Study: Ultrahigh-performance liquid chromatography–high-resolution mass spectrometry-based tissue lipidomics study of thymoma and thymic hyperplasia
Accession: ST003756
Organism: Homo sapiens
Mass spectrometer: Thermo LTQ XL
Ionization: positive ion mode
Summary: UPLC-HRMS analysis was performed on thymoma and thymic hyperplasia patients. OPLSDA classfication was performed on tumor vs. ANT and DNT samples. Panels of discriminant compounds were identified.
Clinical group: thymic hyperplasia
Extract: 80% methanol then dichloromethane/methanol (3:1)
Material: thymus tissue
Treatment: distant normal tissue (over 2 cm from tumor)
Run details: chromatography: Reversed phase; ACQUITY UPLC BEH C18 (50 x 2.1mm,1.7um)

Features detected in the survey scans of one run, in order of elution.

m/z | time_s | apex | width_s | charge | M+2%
824.577 | 222 | 4.9e3 | 11 | - | -
498.486 | 222 | 3.7e3 | 13 | - | -
556.528 | 225 | 2.5e4 | 10 | 1 | -
150.112 | 225 | 5.4e3 | 32 | - | -
665.583 | 225 | 4.0e3 | 7 | - | -
664.584 | 226 | 5.8e3 | 9 | - | -
640.528 | 228 | 1.2e4 | 8 | 1 | -
196.817 | 229 | 5.5e3 | 16 | 3 | -
374.361 | 229 | 4.9e3 | 105 | - | -
111.055 | 231 | 4.7e3 | 8 | - | -
696.575 | 232 | 5.8e3 | 17 | - | -
114.091 | 233 | 1.7e4 | 249 | - | -
210.196 | 233 | 7.8e3 | 54 | - | -
359.370 | 233 | 3.9e3 | 45 | - | -
530.345 | 234 | 1.7e4 | 72 | - | -
430.407 | 234 | 1.2e4 | 36 | - | -
110.059 | 239 | 1.3e4 | 253 | - | -
196.817 | 239 | 5.1e3 | 12 | - | -
690.616 | 239 | 3.8e3 | 9 | 1 | -
670.466 | 240 | 3.6e4 | 8 | 1 | 8
330.336 | 240 | 2.5e4 | 71 | - | -
726.528 | 240 | 6.5e3 | 9 | 1 | -
678.565 | 241 | 3.5e4 | 7 | 1 | -
185.164 | 242 | 1.8e4 | 218 | - | -
223.148 | 242 | 7.4e3 | 145 | - | -
650.533 | 242 | 6.5e3 | 22 | 1 | -
324.216 | 243 | 3.0e4 | 40 | - | -
798.561 | 243 | 8.3e3 | 16 | 1 | -
205.085 | 243 | 4.0e3 | 117 | - | -
141.138 | 246 | 2.7e4 | 221 | - | -
132.101 | 247 | 6.5e4 | 21 | - | -
464.408 | 248 | 9.5e3 | 8 | 1 | -
429.358 | 248 | 7.5e3 | 8 | - | -
279.159 | 249 | 5.8e4 | 344 | - | -
893.756 | 249 | 1.7e4 | 6 | 1 | 21
915.738 | 249 | 7.7e3 | 8 | 1 | 18
469.363 | 250 | 1.1e4 | 7 | 1 | -
445.366 | 250 | 4.0e3 | 10 | - | -
196.814 | 253 | 5.4e3 | 17 | - | -
453.332 | 255 | 5.6e3 | 8 | - | -
492.402 | 255 | 5.4e3 | 10 | - | -
906.750 | 256 | 6.2e3 | 6 | 1 | -
545.466 | 256 | 3.7e3 | 7 | - | -
532.470 | 257 | 4.7e3 | 10 | - | -
139.122 | 260 | 4.5e4 | 136 | - | -
802.594 | 260 | 4.3e4 | 7 | 1 | -
512.480 | 263 | 2.3e4 | 13 | 1 | -
512.418 | 263 | 3.8e3 | 9 | - | -
512.467 | 264 | 1.7e4 | 6 | 1 | -
800.576 | 264 | 1.1e4 | 11 | 1 | -
196.814 | 264 | 6.9e3 | 10 | - | -
513.543 | 264 | 6.8e3 | 6 | - | -
512.431 | 264 | 6.6e3 | 9 | 1 | -
512.548 | 264 | 5.9e3 | 11 | 1 | -
512.404 | 264 | 4.8e3 | 4 | - | -
528.532 | 265 | 2.7e4 | 9 | 1 | 5
942.845 | 265 | 4.7e3 | 9 | 1 | -
128.127 | 266 | 7.4e3 | 11 | - | -
196.815 | 267 | 7.3e3 | 4 | - | -
273.493 | 267 | 4.6e3 | 29 | - | -
198.697 | 267 | 4.3e3 | 8 | - | -
388.392 | 267 | 4.1e3 | 102 | - | -
512.522 | 268 | 4.2e4 | 9 | 1 | -
512.489 | 268 | 4.0e4 | 12 | - | -
512.471 | 268 | 1.0e4 | 10 | 1 | -
554.548 | 268 | 1.0e4 | 7 | 1 | -
676.548 | 268 | 6.1e3 | 13 | 1 | -
145.169 | 269 | 5.5e4 | 9 | - | -
826.592 | 269 | 9.0e3 | 10 | - | -
196.819 | 270 | 6.0e3 | 6 | - | -
654.542 | 271 | 6.1e3 | 9 | 1 | -
755.538 | 273 | 3.9e3 | 18 | - | -
804.550 | 275 | 1.0e4 | 11 | 1 | 20
802.593 | 276 | 2.9e4 | 9 | 1 | 11
678.564 | 278 | 1.2e4 | 9 | 1 | -
754.535 | 278 | 6.6e3 | 15 | - | -
457.434 | 279 | 3.8e3 | 72 | - | -
132.101 | 280 | 6.5e4 | 24 | - | -
698.496 | 280 | 1.3e4 | 8 | 1 | 11
496.507 | 286 | 9.8e3 | 8 | 1 | -
800.576 | 287 | 8.3e3 | 14 | 1 | -
726.527 | 287 | 6.5e3 | 9 | 1 | -
544.455 | 288 | 5.7e4 | 8 | 1 | 3
516.424 | 288 | 2.4e4 | 67 | 1 | -
464.371 | 289 | 5.9e3 | 77 | - | -
854.566 | 289 | 5.6e3 | 7 | 1 | -
416.372 | 289 | 4.6e3 | 62 | - | -
430.407 | 291 | 1.3e4 | 96 | - | -
554.475 | 292 | 6.6e3 | 7 | 1 | -
187.126 | 292 | 5.0e3 | 88 | - | -
132.101 | 293 | 6.0e4 | 13 | - | -
139.050 | 294 | 4.2e3 | 78 | - | -
628.585 | 294 | 4.0e3 | 8 | 1 | -
548.517 | 295 | 2.3e4 | 8 | 1 | -
876.557 | 295 | 2.2e4 | 14 | 1 | 16
826.593 | 296 | 1.5e4 | 12 | 1 | -
196.815 | 296 | 4.8e3 | 24 | - | -
145.169 | 298 | 6.4e4 | 34 | - | -
658.622 | 298 | 4.1e3 | 61 | 1 | -
175.163 | 299 | 4.8e3 | 42 | - | -
654.565 | 300 | 1.1e4 | 10 | 1 | -
654.577 | 300 | 7.8e3 | 13 | 1 | -
447.381 | 300 | 4.5e3 | 9 | - | -
681.598 | 301 | 7.6e3 | 5 | - | -
686.554 | 301 | 5.1e3 | 9 | 1 | -
132.101 | 302 | 6.1e4 | 9 | - | -
574.532 | 303 | 1.7e4 | 9 | 1 | -
508.470 | 303 | 4.2e3 | 7 | - | -
692.632 | 303 | 3.8e3 | 8 | 1 | -
680.582 | 304 | 2.6e4 | 10 | 1 | 9
652.549 | 304 | 9.1e3 | 18 | 1 | -
118.122 | 304 | 4.3e3 | 69 | - | -
584.559 | 306 | 3.7e4 | 8 | 1 | 7
660.569 | 306 | 9.3e3 | 10 | 1 | -
595.448 | 308 | 3.8e4 | 8 | 1 | -
526.517 | 308 | 2.0e4 | 8 | 1 | -
738.504 | 308 | 8.0e3 | 9 | 1 | -
567.417 | 309 | 4.9e3 | 8 | 1 | -
704.520 | 309 | 4.2e3 | 11 | 1 | -
771.519 | 309 | 3.8e3 | 11 | - | -
132.101 | 310 | 6.2e4 | 35 | - | -
754.534 | 310 | 5.3e3 | 11 | 1 | -
678.564 | 311 | 1.1e4 | 22 | 1 | -
788.541 | 311 | 6.1e3 | 9 | 1 | -
196.819 | 311 | 5.0e3 | 7 | - | -
145.169 | 312 | 6.4e4 | 9 | - | -
171.149 | 312 | 3.8e4 | 345 | - | -
103.122 | 315 | 6.1e3 | 81 | - | -
228.149 | 320 | 3.9e3 | 89 | - | -
698.497 | 322 | 2.3e4 | 10 | 1 | 12
774.561 | 324 | 5.0e3 | 10 | 1 | -
1153.718 | 325 | 2.8e4 | 6 | 1 | 24
860.563 | 325 | 1.1e4 | 7 | 1 | -
1170.743 | 325 | 7.0e3 | 4 | - | -
745.547 | 325 | 6.8e3 | 7 | 1 | -
386.377 | 325 | 6.5e3 | 4 | - | -
880.586 | 325 | 5.5e3 | 7 | 1 | -
886.578 | 325 | 4.6e3 | 12 | - | -
808.509 | 325 | 4.2e3 | 14 | 1 | -
198.690 | 325 | 4.0e3 | 9 | - | -
826.593 | 326 | 2.9e4 | 9 | 1 | 9
358.367 | 326 | 2.1e4 | 85 | - | -
103.130 | 326 | 2.0e4 | 267 | - | -
795.562 | 326 | 2.0e4 | 13 | 1 | 11
490.291 | 326 | 9.8e3 | 19 | - | -
878.609 | 326 | 7.2e3 | 8 | 1 | -
158.117 | 326 | 3.9e3 | 8 | - | -
221.060 | 327 | 7.7e3 | 40 | - | -
488.393 | 327 | 6.2e3 | 35 | - | -
856.582 | 327 | 5.9e3 | 11 | 1 | -
510.485 | 327 | 4.5e3 | 12 | 1 | -
158.117 | 327 | 3.8e3 | 60 | - | -
331.339 | 327 | 3.7e3 | 49 | - | -
146.165 | 328 | 8.2e3 | 15 | - | -
325.219 | 328 | 4.4e3 | 43 | - | -
198.692 | 329 | 5.6e3 | 16 | - | -
806.498 | 329 | 4.6e3 | 8 | - | -
727.573 | 329 | 3.7e3 | 18 | 1 | -
267.982 | 330 | 2.1e4 | 19 | - | -
788.520 | 330 | 1.4e4 | 14 | 1 | -
379.000 | 330 | 9.9e3 | 10 | - | -
338.341 | 330 | 9.9e3 | 10 | 1 | -
406.916 | 330 | 7.3e3 | 10 | - | -
272.938 | 330 | 6.5e3 | 13 | - | -
398.986 | 330 | 4.8e3 | 9 | - | -
307.054 | 330 | 4.5e3 | 16 | - | -
494.968 | 330 | 4.2e3 | 10 | - | -
116.143 | 331 | 4.0e4 | 274 | 1 | -
384.934 | 331 | 2.1e4 | 12 | - | -
677.557 | 331 | 1.5e4 | 9 | - | -
487.038 | 331 | 9.6e3 | 13 | - | -
531.349 | 331 | 5.9e3 | 72 | - | -
212.149 | 331 | 5.9e3 | 84 | - | -
122.080 | 331 | 4.4e3 | 11 | - | -
791.560 | 331 | 4.3e3 | 21 | - | -
759.560 | 333 | 1.2e4 | 13 | - | -
283.018 | 333 | 1.0e4 | 11 | - | -
196.815 | 333 | 8.7e3 | 27 | - | -
494.563 | 333 | 7.1e3 | 13 | 1 | -
356.939 | 333 | 6.8e3 | 9 | - | -
807.602 | 333 | 6.7e3 | 13 | - | -
224.956 | 333 | 5.6e3 | 8 | - | -
1194.814 | 333 | 4.7e3 | 8 | - | -
318.943 | 333 | 4.3e3 | 14 | - | -
518.913 | 333 | 4.0e3 | 17 | - | -
478.291 | 333 | 3.8e3 | 22 | - | -
807.540 | 334 | 6.2e3 | 9 | - | -
273.493 | 334 | 5.4e3 | 15 | - | -
832.583 | 335 | 6.7e4 | 9 | 1 | 11
384.346 | 335 | 3.1e4 | 28 | - | -
790.556 | 335 | 8.8e3 | 21 | - | -
194.060 | 335 | 6.0e3 | 10 | - | -
766.571 | 335 | 5.3e3 | 10 | 1 | -
198.693 | 335 | 4.5e3 | 9 | - | -
794.765 | 335 | 3.7e3 | 48 | - | -
756.529 | 336 | 6.1e3 | 13 | 1 | -
654.564 | 336 | 5.6e3 | 16 | - | -
802.593 | 337 | 5.4e3 | 16 | - | -
703.573 | 338 | 1.2e4 | 11 | 1 | -
738.505 | 338 | 8.2e3 | 11 | 1 | -
